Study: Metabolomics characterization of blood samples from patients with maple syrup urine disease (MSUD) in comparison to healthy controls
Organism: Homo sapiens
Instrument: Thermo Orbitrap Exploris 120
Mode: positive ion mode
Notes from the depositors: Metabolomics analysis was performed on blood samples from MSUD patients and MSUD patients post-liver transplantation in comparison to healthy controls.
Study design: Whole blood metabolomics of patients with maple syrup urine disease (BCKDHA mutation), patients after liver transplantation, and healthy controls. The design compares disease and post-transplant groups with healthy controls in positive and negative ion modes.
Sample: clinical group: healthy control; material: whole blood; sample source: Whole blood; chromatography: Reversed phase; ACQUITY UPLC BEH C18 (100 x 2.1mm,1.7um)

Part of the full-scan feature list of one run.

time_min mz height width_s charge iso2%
0.42 384.926 2.3e5 2 - -
0.42 231.035 2.0e5 2 - -
0.42 333.965 2.0e5 2 - -
0.42 204.968 1.9e5 2 - -
0.42 81.014 1.9e5 2 - -
0.42 118.035 1.6e5 3 - -
0.42 170.041 1.5e5 2 - -
0.42 189.061 1.4e5 3 - -
0.42 109.005 1.2e5 2 - -
0.42 181.002 1.2e5 2 - -
0.42 385.876 1.2e5 2 - -
0.42 276.948 1.1e5 2 - -
0.42 270.946 1.0e5 2 - -
0.42 99.531 1.5e6 2 - -
0.42 171.992 1.1e6 3 - -
0.42 198.940 1.1e6 2 1 13
0.42 147.025 1.1e6 3 - -
0.42 147.014 1.0e6 2 1 15
0.42 239.967 9.2e5 2 - -
0.42 257.977 9.1e5 2 - -
0.42 81.521 8.0e5 2 - -
0.42 168.051 7.1e5 2 - -
0.42 288.956 7.0e5 2 1 14
0.42 147.050 6.9e5 2 1 -
0.42 162.007 6.5e5 2 - -
0.42 157.015 6.1e5 2 - -
0.42 142.035 6.0e5 3 - -
0.42 143.002 5.7e5 2 - -
0.42 159.014 5.4e5 3 - -
0.42 100.025 5.4e5 2 - -
0.42 165.024 5.2e5 2 - -
0.42 152.036 5.1e5 2 - -
0.42 88.953 4.5e5 2 - -
0.42 190.002 3.6e5 3 - -
0.42 169.046 3.2e5 2 - -
0.42 170.030 3.2e5 2 - -
0.42 173.029 3.2e5 2 - -
0.42 190.989 3.0e5 2 - -
0.42 99.034 2.6e5 2 - -
0.42 193.002 2.6e5 2 - -
0.42 129.979 2.6e5 3 - -
0.42 147.990 2.6e5 2 - -
0.42 91.028 2.4e5 2 - -
0.42 170.066 2.3e5 2 - -
0.42 175.045 2.3e5 3 - -
0.42 255.939 2.1e5 3 - -
0.42 198.541 2.0e5 2 - -
0.42 164.040 1.9e5 2 - -
0.42 284.926 1.8e5 3 - -
0.42 165.036 1.8e5 2 - -
0.42 206.529 1.7e5 2 - -
0.42 184.960 1.7e5 2 - -
0.42 189.007 1.7e5 3 - -
0.42 498.907 1.5e5 2 - -
0.42 165.061 1.5e5 3 - -
0.42 82.014 1.4e5 2 - -
0.42 414.884 1.4e5 1 - -
0.42 188.040 1.3e5 2 - -
0.42 184.028 1.3e5 2 - -
0.42 320.947 1.2e5 2 - -
0.43 348.942 1.5e6 2 1 25
0.43 217.951 1.4e6 2 1 -
0.43 148.027 1.2e6 2 - -
0.43 214.918 9.3e5 3 - -
0.43 346.908 9.2e5 3 1 15
0.43 222.979 9.0e5 2 - -
0.43 304.969 8.5e5 3 - -
0.43 401.940 7.3e5 2 - -
0.43 402.936 6.7e5 2 1 20
0.43 287.959 6.3e5 2 - -
0.43 302.936 5.5e5 2 1 42
0.43 306.966 4.6e5 2 1 -
0.43 106.963 4.6e5 2 - -
0.43 305.970 3.7e5 2 - -
0.43 138.991 3.6e5 2 - -
0.43 259.015 3.6e5 2 - -
0.43 127.024 3.3e5 2 - -
0.43 161.029 3.2e5 3 - -
0.43 175.025 3.0e5 3 - -
0.43 268.948 2.9e5 2 - -
0.43 221.985 2.7e5 2 - -
0.43 161.012 2.4e5 3 - -
0.43 328.898 2.4e5 2 - -
0.43 134.958 2.2e5 2 - -
0.43 362.886 2.0e5 2 - -
0.43 317.901 1.9e5 3 - -
0.43 334.962 1.9e5 2 - -
0.43 261.031 1.8e5 2 - -
0.43 274.993 1.8e5 2 - -
0.43 383.930 1.7e5 1 - -
0.43 163.028 1.6e5 2 - -
0.43 444.876 1.6e5 2 - -
0.43 88.525 1.6e5 2 - -
0.43 195.021 1.5e5 2 - -
0.43 256.982 1.4e5 2 - -
0.43 261.012 1.1e5 2 - -
0.43 258.964 1.1e5 2 - -
0.43 259.975 1.1e5 2 - -
0.43 251.923 1.0e5 3 - -
0.43 330.931 1.3e6 3 1 30
